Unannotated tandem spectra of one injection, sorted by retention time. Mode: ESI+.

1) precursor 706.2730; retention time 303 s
120.0868=7 203.0818=6 221.0902=6 269.0939=100 270.0986=9 283.2421=8 352.1367=6 365.1942=87 365.2242=7 423.1735=6 440.1989=6 441.1825=14 442.1873=9 486.1949=6 486.2113=12 570.2635=6 676.4777=12 688.2724=15

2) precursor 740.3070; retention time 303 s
247.1493=11 249.1157=11 251.0851=10 269.0929=41 269.1056=23 270.0950=16 314.1151=48 315.1140=12 332.1284=31 461.1820=27 515.2413=18 534.2524=12 550.2566=10 551.2748=19 560.2565=40 578.2596=100 578.2808=22 579.2599=32

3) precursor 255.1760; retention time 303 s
83.0847=15 83.0890=10 93.0702=11 94.0810=4 95.0858=12 100.1129=9 103.0566=4 110.0991=55 111.0826=26 112.0881=6 128.1124=14 138.0864=32 138.0934=100 139.0766=21 139.0951=10 161.1137=5 210.1824=7 212.1315=6

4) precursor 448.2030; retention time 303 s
101.0639=48 135.0858=42 137.1225=42 149.0244=51 150.0335=39 207.0649=100 211.1538=54 238.1432=59 255.0777=41 275.1024=63 277.7363=48 293.0560=48 319.1572=42 330.1826=40 371.9089=51 372.7446=37 424.4091=77 430.2063=58

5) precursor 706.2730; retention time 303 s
175.0811=5 203.0784=9 225.0748=7 251.0826=11 269.0934=100 270.0918=17 270.1045=6 352.1407=9 365.1937=74 370.1553=5 398.1293=6 423.1667=15 441.1889=20 468.1769=6 486.2029=20 676.4728=8 677.4777=9 689.2703=8

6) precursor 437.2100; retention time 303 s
89.0572=11 156.0784=18 170.0185=14 207.0530=12 207.0735=11 259.0789=16 259.1944=12 265.1514=15 342.2517=16 354.6626=12 357.2132=25 391.1913=11 392.1859=13 393.2841=11 419.2046=21 419.2318=12 419.2594=17 437.2152=100

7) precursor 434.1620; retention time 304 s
89.0588=12 122.0636=21 149.0221=24 161.1005=15 189.0051=13 203.0481=13 207.0661=41 231.0795=16 238.0684=13 247.0488=13 287.1344=23 331.1154=14 347.1350=12 347.2079=19 374.1526=100 375.1624=19 375.1796=14 432.2348=19

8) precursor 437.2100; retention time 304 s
114.0926=47 124.0438=33 127.0406=100 151.0482=36 207.0639=33 209.1007=33 245.1503=33 249.1244=34 252.1056=46 273.1298=35 310.1349=33 330.2254=43 335.1867=32 376.2223=71 379.1814=42 391.1904=47 392.1843=37 419.2161=35

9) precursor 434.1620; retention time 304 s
166.0939=14 177.1141=12 182.1237=15 188.0339=14 189.0055=17 207.0695=23 226.1414=11 265.0576=12 295.0267=17 344.1666=12 374.1476=50 374.1621=100 375.1513=18 375.1980=19 379.1161=12 390.3225=16 412.7167=12 417.1748=20

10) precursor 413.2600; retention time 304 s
100.1111=25 114.0928=100 148.1305=20 155.1267=10 162.1167=9 196.1698=14 209.1618=8 210.1497=22 210.1660=9 213.1967=18 268.2188=11 269.2189=10 275.2145=8 276.7271=9 309.2607=8 313.1704=10 322.2599=9 326.2798=8

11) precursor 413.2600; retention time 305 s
100.1108=21 114.0925=100 148.1224=29 149.0186=18 155.1291=27 155.1406=15 192.1509=18 210.1486=29 213.1949=35 228.1677=24 268.2071=20 282.2242=20 289.0701=23 322.2552=17 323.2474=21 326.2847=31 341.2433=39 373.1755=18

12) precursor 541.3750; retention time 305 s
114.0908=87 196.1810=17 227.1807=39 228.1607=100 245.1778=21 323.2245=16 323.2372=39 341.2439=89 341.2635=18 393.2844=21 396.3224=17 397.3146=19 410.3085=16 411.2846=16 411.3037=15 523.3945=54 524.3771=17 524.3977=15

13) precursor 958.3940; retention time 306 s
237.0873=15 269.0945=62 423.3656=20 515.2296=83 515.2515=15 516.2410=14 560.2515=100 561.2570=30 677.2595=19 677.2847=31 722.3032=100 723.3078=17 778.3198=63 779.3194=37 796.3429=18 797.3231=16 940.3729=35 958.3971=37

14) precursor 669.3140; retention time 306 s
219.1101=32 257.1349=36 272.1778=67 283.0172=36 313.2720=42 409.2359=38 409.2525=63 421.1054=41 436.3937=45 498.6666=46 541.1378=31 542.1843=31 551.1958=100 610.9040=32 651.2480=40 651.2739=94 651.4435=39 652.2893=88

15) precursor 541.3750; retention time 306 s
114.0908=68 114.0980=22 196.1684=16 210.1485=20 227.1733=18 228.1591=21 228.1689=21 322.2521=12 323.2363=13 340.2644=17 341.2435=100 341.2594=20 397.3214=16 410.3052=37 523.3745=12 523.3914=35 524.3730=21 524.4036=22

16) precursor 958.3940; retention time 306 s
237.0856=16 269.0909=51 281.1301=13 423.3689=18 431.1484=16 515.2177=25 515.2352=61 560.2568=60 561.2529=13 677.2897=29 718.6934=18 722.3029=100 722.3364=28 760.3220=14 778.3261=95 779.3299=49 796.3303=23 940.3756=49

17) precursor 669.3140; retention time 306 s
207.0739=46 266.0060=44 276.1243=53 374.2368=59 409.2607=100 409.2835=67 426.3292=44 471.2134=94 490.2159=65 499.1602=53 591.5143=53 633.2664=72 648.2784=44 651.2853=93 651.3134=58 653.4469=58 660.9431=53 664.2663=53

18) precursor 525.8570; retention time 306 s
114.0915=68 140.0722=36 169.0931=42 196.1777=30 210.1489=43 228.1638=47 268.2136=100 276.7226=28 322.2494=42 324.7549=27 324.7656=27 325.2618=37 336.2337=41 340.2604=72 341.2386=40 423.2527=28 472.2478=40 481.2520=32

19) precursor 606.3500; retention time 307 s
87.0439=23 89.0591=24 89.0691=24 133.0762=13 133.0892=63 147.0672=12 163.1009=21 177.1132=25 323.1847=12 324.1288=23 396.2274=14 427.2883=17 509.2789=17 553.2191=22 576.4124=100 577.4092=19 589.3344=13 597.6289=19

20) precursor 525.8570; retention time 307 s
114.0932=53 128.0717=73 154.0661=45 209.1219=60 210.1490=89 268.2191=100 324.7632=46 328.2966=53 340.2693=51 381.2973=96 381.3200=66 421.1054=85 421.2400=81 435.5127=69 453.3448=70 455.3277=64 504.2567=97 508.2650=47

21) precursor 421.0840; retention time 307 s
149.0242=30 171.0063=14 207.0659=48 208.0703=4 229.0474=100 230.0520=4

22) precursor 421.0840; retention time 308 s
149.0237=26 171.0049=11 207.0649=45 208.0705=5 229.0473=100 230.0518=6

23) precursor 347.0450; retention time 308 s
99.0269=8 126.1308=7 139.0503=10 149.0246=100 150.0241=6 150.0361=8 171.0049=11 185.0664=6 207.0617=24 208.0724=6 220.1284=13 220.1497=6 229.0441=12 265.1190=8 289.1369=11 289.1515=15 307.1480=62 307.1619=77

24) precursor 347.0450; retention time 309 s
100.1151=8 120.0800=7 132.0824=6 149.0237=47 165.0297=7 165.0687=8 171.0011=13 207.0663=19 218.1538=9 247.1079=6 249.1094=12 249.1239=9 265.1125=10 265.9557=7 289.0706=8 289.1178=7 289.1404=13 307.1511=100

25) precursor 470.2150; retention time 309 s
65.0402=22 100.1153=24 109.0298=30 127.0767=20 142.0352=21 155.1072=18 211.1350=100 241.1727=17 242.0720=20 256.0461=18 268.7237=19 299.1479=34 321.0811=22 323.2105=45 380.3139=21 383.2623=16 439.3738=22 463.2081=17

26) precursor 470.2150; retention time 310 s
114.0971=69 128.0770=70 145.0603=57 154.9987=57 212.1773=81 225.0523=70 228.1581=57 268.2112=65 276.7276=58 285.7426=69 323.2310=78 333.1540=58 349.1951=85 353.0799=100 443.2020=68

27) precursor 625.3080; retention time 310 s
153.0918=70 472.3532=72 534.9031=100 567.3033=84

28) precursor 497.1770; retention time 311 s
114.0985=35 123.0590=100 138.0889=17 140.0720=21 171.0985=18 220.1877=18 224.9644=23 233.1389=22 236.1150=29 258.1337=17 259.2030=14 289.2051=24 333.7754=17 361.7259=24 366.1476=17 383.1750=15 416.1400=18 436.1877=22

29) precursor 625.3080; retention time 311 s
149.0318=1 183.0509=1 269.1228=1 365.2012=1 421.3190=1 465.2111=1 485.0855=1 511.1075=1 525.1964=1 544.0406=1 567.3027=2 580.8030=1 582.0791=1 582.2476=1 603.4508=1 608.3157=1 608.4084=1 625.3112=100

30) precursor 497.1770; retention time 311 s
120.1043=34 121.1037=28 123.0587=100 130.0560=18 154.0574=21 187.0407=13 196.1644=14 207.0669=13 211.0714=11 226.1896=13 257.1670=25 331.1122=13 336.2639=14 366.1468=12 440.2079=21 454.7108=27 479.2424=16 479.2632=16

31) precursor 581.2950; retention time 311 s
104.1106=42 184.0726=49 235.0976=43 265.1132=40 282.1012=44 324.7628=57 369.7086=78 382.2472=47 423.1994=40 461.1180=42 508.3899=100 509.3007=42 509.8889=54 516.9004=44 523.3193=59 527.1445=49 536.9345=49 572.7095=43

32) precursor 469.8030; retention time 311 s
114.0934=94 126.0995=23 209.1667=27 211.1395=23 212.1748=36 228.1577=35 229.0875=29 230.2301=20 268.2136=100 268.7073=21 275.2081=23 284.2234=22 309.2611=19 337.2301=17 413.1833=17 435.3356=20 436.3291=23 453.1121=17

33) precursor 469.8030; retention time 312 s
100.1145=23 114.0921=64 195.1851=21 207.0649=28 209.1633=27 217.1031=36 228.1557=22 228.1682=65 244.2136=18 268.2131=100 268.7105=23 274.7153=22 276.7314=30 277.2320=30 302.2021=18 323.2341=42 413.1962=22 432.3318=18

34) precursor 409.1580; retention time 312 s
203.1408=3 247.1323=100 248.1377=8 391.2088=3

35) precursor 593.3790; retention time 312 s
89.0649=8 193.1626=7 231.1230=9 247.1309=9 287.1010=12 352.2711=10 408.2935=8 464.8330=13 481.2907=8 520.8775=9 521.3641=14 521.3906=8 521.8684=15 528.3546=8 563.3800=100 564.3752=21 575.3234=8 584.8832=10

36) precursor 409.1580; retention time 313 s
114.0907=4 150.0369=4 209.1668=3 226.1948=3 231.0736=3 247.1317=100 248.1360=24 328.0842=5

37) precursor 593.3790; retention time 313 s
153.0988=9 184.0772=8 287.1285=7 310.6762=17 351.7420=16 407.8022=10 464.8246=7 473.3630=7 496.3266=7 506.6535=8 512.3635=7 519.3903=9 520.8674=11 521.3765=35 521.8699=8 529.4021=7 563.3798=100 564.3870=31

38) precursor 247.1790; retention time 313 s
55.0595=7 83.0601=40 93.0325=6 102.0411=7 107.0616=11 121.0335=7 124.0826=6 124.0909=12 124.0980=7 128.0588=5 130.0307=57 145.0672=12 148.0330=11 148.0399=25 149.0250=100 161.0970=7 165.1369=47 166.1432=8

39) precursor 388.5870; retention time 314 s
84.0842=15 100.1217=22 110.0546=16 114.0873=19 114.0936=100 114.1013=13 115.1047=19 148.1202=22 186.0705=18 211.0778=13 276.7420=34 309.2610=14 322.2471=15 326.2986=46 328.2053=47 328.2230=25 329.2122=25 371.1831=14

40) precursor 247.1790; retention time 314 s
83.0612=38 83.0685=6 121.0336=11 124.0879=5 130.0288=27 139.0176=6 148.0397=32 149.0244=100 165.1389=32 165.1461=12 166.1413=4

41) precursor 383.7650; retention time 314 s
91.0544=21 93.0735=25 100.1148=24 105.0677=12 106.0757=11 114.0887=13 114.0950=38 148.1190=28 148.1278=32 166.1185=15 189.1642=13 194.1284=24 231.1156=19 260.7178=12 265.2355=21 284.2026=20 322.2612=22 344.1843=100

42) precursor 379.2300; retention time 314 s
149.0247=3 193.1319=15 193.1399=10 211.1355=3 211.1461=7 279.1664=4 297.1827=100 298.1891=11 321.1652=6 361.2035=5 379.2275=14

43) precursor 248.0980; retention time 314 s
121.0285=17 130.0287=50 131.0318=5 148.0388=36 148.0493=7 149.0243=100 149.0484=3 150.0302=6

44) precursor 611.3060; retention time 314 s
84.0457=58 195.1268=57 215.1778=55 329.1212=48 333.2074=62 341.2485=48 419.4002=60 442.0490=54 456.1686=55 467.1964=68 483.1746=51 527.2542=52 533.2542=51 547.8711=49 551.3315=71 553.6848=100 560.3855=48 600.3054=52

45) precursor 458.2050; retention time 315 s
95.0474=40 139.1103=49 147.0596=44 156.0648=53 183.0950=100 234.1849=58 256.1681=51 265.2449=54 267.2212=53 300.1578=94 307.1476=40 313.0916=42 330.7458=41 336.1037=58 388.7862=64 395.2707=41 422.1885=45 448.9573=49

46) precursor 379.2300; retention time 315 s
114.0885=4 193.1290=9 193.1401=22 194.1467=3 211.1414=8 211.1490=6 244.1736=4 263.1282=3 279.1728=6 295.7358=4 297.1833=100 298.1842=12 321.1655=7 321.1786=4 339.1434=3 361.1922=6 361.2152=4

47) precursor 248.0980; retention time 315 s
93.0357=4 121.0253=4 121.0318=6 130.0290=38 148.0384=38 149.0235=100 150.0297=6

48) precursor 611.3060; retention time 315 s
113.0594=38 131.0797=40 145.1052=41 149.1446=73 191.1120=100 227.1817=47 231.1795=71 296.1399=39 427.1177=37 433.7544=37 435.2417=55 461.2935=42 461.7442=41 486.1486=66 491.6705=40 507.1443=38 510.3103=39 594.3566=43

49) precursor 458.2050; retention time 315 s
111.0478=53 114.0907=100 128.0629=41 151.0389=38 158.0994=36 229.0481=55 240.1870=59 267.2081=39 283.0914=49 295.1309=41 331.1585=53 332.1154=51 339.1772=59 352.0602=38 367.1210=41 379.2331=46 440.2520=51 441.1886=38

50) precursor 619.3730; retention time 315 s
89.0602=38 99.0823=16 131.0717=5 133.0859=100 134.0923=5 143.1040=5 143.1147=7 151.0988=4 177.1139=39 178.1219=3 187.1299=8 221.1381=9 231.1577=6 239.1467=5 239.1588=7 265.1650=3 283.1716=4 327.1976=3

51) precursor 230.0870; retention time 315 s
83.0865=4 102.0329=3 130.0293=100 131.0332=3 133.0727=7 145.0971=3 148.0349=10 148.0412=31 153.0237=3 153.0729=3 170.1052=3

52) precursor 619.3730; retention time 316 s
81.0700=4 83.0875=4 89.0603=42 99.0495=3 99.0807=16 131.0704=4 133.0865=100 143.1062=9 177.1065=10 177.1139=28 187.1301=5 195.1203=5 221.1395=18 239.1483=6 283.1806=4 381.2469=5 404.2079=4 528.0295=4

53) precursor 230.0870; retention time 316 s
83.0869=4 102.0374=15 117.0708=6 130.0283=100 130.0391=18 131.0331=3 142.0757=6 145.0179=5 148.0380=24 148.0461=13 172.1209=4 173.1098=4 185.0595=3 187.1295=5 212.1183=3

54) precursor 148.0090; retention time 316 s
75.0241=10 92.0559=9 102.0325=100 103.0349=6 106.0739=4 130.0291=27 130.0383=9 134.0736=3

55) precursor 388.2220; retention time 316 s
114.0907=15 148.1236=8 162.0723=3 164.0439=4 196.1725=3 209.1622=3 210.1546=9 210.1606=4 277.2274=4 287.1202=6 326.2855=4 328.2098=100 328.2243=28 329.2156=9 342.0598=3

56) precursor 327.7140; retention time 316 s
93.0715=11 96.0785=12 111.0830=8 114.0917=100 148.0852=9 148.1234=18 155.1329=12 163.1314=12 168.1360=8 170.1600=10 181.0653=8 183.0416=8 184.1664=12 204.9865=9 208.1454=8 213.1992=11 220.1803=13 241.0475=11

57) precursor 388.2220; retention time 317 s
100.1110=5 110.0663=6 114.0947=19 115.0926=5 136.0948=13 148.1228=9 162.1167=5 173.1503=5 210.1543=7 272.1522=6 289.1861=7 289.1998=7 322.2556=5 323.2553=5 326.2836=5 328.2139=100 329.2158=26 331.1713=5

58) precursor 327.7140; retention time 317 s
100.1152=9 109.0685=6 114.0918=100 134.0542=11 148.1265=12 155.1297=18 161.0656=7 180.9088=6 184.1749=7 187.1569=6 196.1734=21 209.1707=14 210.0153=9 214.2013=5 217.0880=6 225.1724=6 239.1776=5 296.0383=5

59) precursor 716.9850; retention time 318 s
216.1012=73 244.0806=39 247.1723=34 311.0561=38 372.2744=61 395.2144=41 492.6757=66 510.5334=34 567.0543=100 570.1213=38 594.5040=50 602.4213=46 608.1714=39 632.3530=81 683.2496=45 688.4708=34 696.4674=55 709.4107=39

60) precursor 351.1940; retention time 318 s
83.0959=56 92.0591=35 105.0718=36 112.1111=41 119.0840=39 123.0434=34 165.0241=32 219.1028=43 223.1865=33 225.0793=72 252.1754=32 261.2340=41 292.1672=37 307.1563=37 307.1915=32 320.1996=33 333.1594=40 333.2029=100

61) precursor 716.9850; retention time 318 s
176.0614=1 258.2374=1 275.1966=1 318.2625=1 345.1592=1 433.8384=1 441.2443=1 480.1019=1 499.1330=2 519.6703=1 564.1664=1 601.2151=1 637.7153=1 639.4361=1 673.3295=2 686.4725=1 704.1840=1 716.9952=100

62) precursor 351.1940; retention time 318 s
55.9383=46 98.0613=49 127.0736=50 134.9528=51 167.1170=100 181.0695=46 207.0723=75 221.2016=54 226.1457=49 228.0546=47 233.1354=70 261.1476=50 282.1063=46 293.1463=49 311.1348=78 333.1988=83 333.2308=50 333.2538=53

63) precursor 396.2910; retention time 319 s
100.1133=23 114.0873=6 114.0953=6 166.1249=14 196.1643=7 196.1757=11 197.1803=5 213.1919=9 213.2008=9 214.2122=7 217.1065=4 265.2338=13 266.2159=5 279.2098=8 282.2516=9 321.1371=15 378.3115=100 379.3140=9

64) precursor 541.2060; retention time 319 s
114.0926=49 210.1452=41 210.1588=36 227.1756=27 228.1607=39 241.1497=26 323.2440=33 340.2648=58 341.2379=100 349.1804=37 397.3111=47 414.3456=45 415.1160=34 415.3333=41 423.2657=27 523.3812=60 524.3788=53 525.3702=36

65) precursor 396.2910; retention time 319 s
100.1107=14 100.1179=8 114.0934=14 166.1246=15 196.1671=7 196.1813=6 213.1951=17 213.2047=7 265.2260=14 265.2396=7 266.2152=5 266.2263=4 321.1294=18 337.0556=4 337.0684=5 337.1262=5 378.3135=100 379.3165=15

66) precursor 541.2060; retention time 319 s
114.0948=51 210.1450=18 228.1624=47 266.2115=48 323.2317=62 340.2669=85 341.2483=100 341.2623=34 357.2892=35 392.2844=18 393.2722=29 397.3063=34 397.3287=23 410.2970=24 460.2230=17 523.3586=21 523.3849=43 524.3843=26

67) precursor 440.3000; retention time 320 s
112.1139=12 114.0921=100 114.1026=26 148.1196=12 149.0353=18 153.1463=14 157.1411=14 196.1789=23 210.1494=36 220.1780=19 220.1991=15 227.1734=40 291.8647=13 309.2546=12 334.2744=26 351.2424=14 423.2120=13 423.2491=16

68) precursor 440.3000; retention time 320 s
114.0896=100 131.1198=25 152.1250=25 155.1243=28 157.0506=29 196.1733=39 213.1965=37 227.1711=23 255.0613=24 261.2159=52 265.2247=32 268.2125=41 283.7302=22 322.2461=27 323.2356=45 323.2706=36 381.1119=24 423.2002=50

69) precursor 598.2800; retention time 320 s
184.0737=100 185.0760=3 245.2169=4 405.3219=4 406.1962=5 446.4113=5 484.6915=5

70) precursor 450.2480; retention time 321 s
73.0273=25 80.0565=42 87.0515=16 89.0596=100 89.0652=39 102.0639=38 102.0692=39 114.0888=18 114.0952=36 124.0882=28 133.0850=57 133.0923=43 179.1202=17 223.2002=18 266.2046=15 275.2122=19 289.2241=26 290.0309=15

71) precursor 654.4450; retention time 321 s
114.0898=46 210.1519=37 227.1726=36 279.1738=19 341.2404=18 392.2971=35 410.3174=20 411.2936=25 413.3456=31 454.3319=27 509.4069=15 523.3788=37 526.4445=29 547.4039=43 636.4628=97 636.4862=100 637.4365=27 637.4713=46

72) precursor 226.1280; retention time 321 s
98.9665=10 107.0861=9 129.0694=6 129.0744=8 133.1087=15 145.1103=10 154.0700=8 156.0773=5 157.0947=6 170.0916=8 171.1134=10 184.0616=27 184.1142=8 196.1135=100 209.1231=8 210.1265=98 211.1348=8 212.1457=15

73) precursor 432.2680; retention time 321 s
86.0643=3 87.0442=3 128.0711=23 129.0779=3 146.0816=100 147.0877=5 183.1685=3 246.1688=14

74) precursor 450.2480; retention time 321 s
80.0539=65 89.0619=65 102.0609=43 102.0700=73 111.0784=27 117.0910=17 124.0783=29 133.0855=100 133.0961=16 226.0927=16 277.1223=28 289.2183=24 289.2381=50 320.2039=19 322.7644=19 368.6866=17 379.2873=30 405.1006=17

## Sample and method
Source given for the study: cover crops
Preparation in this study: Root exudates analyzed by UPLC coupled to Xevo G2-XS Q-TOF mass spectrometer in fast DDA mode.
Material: root exudate
Data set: CoverCrop RootExudates LCMS/MS DDA
Tags: cover crops
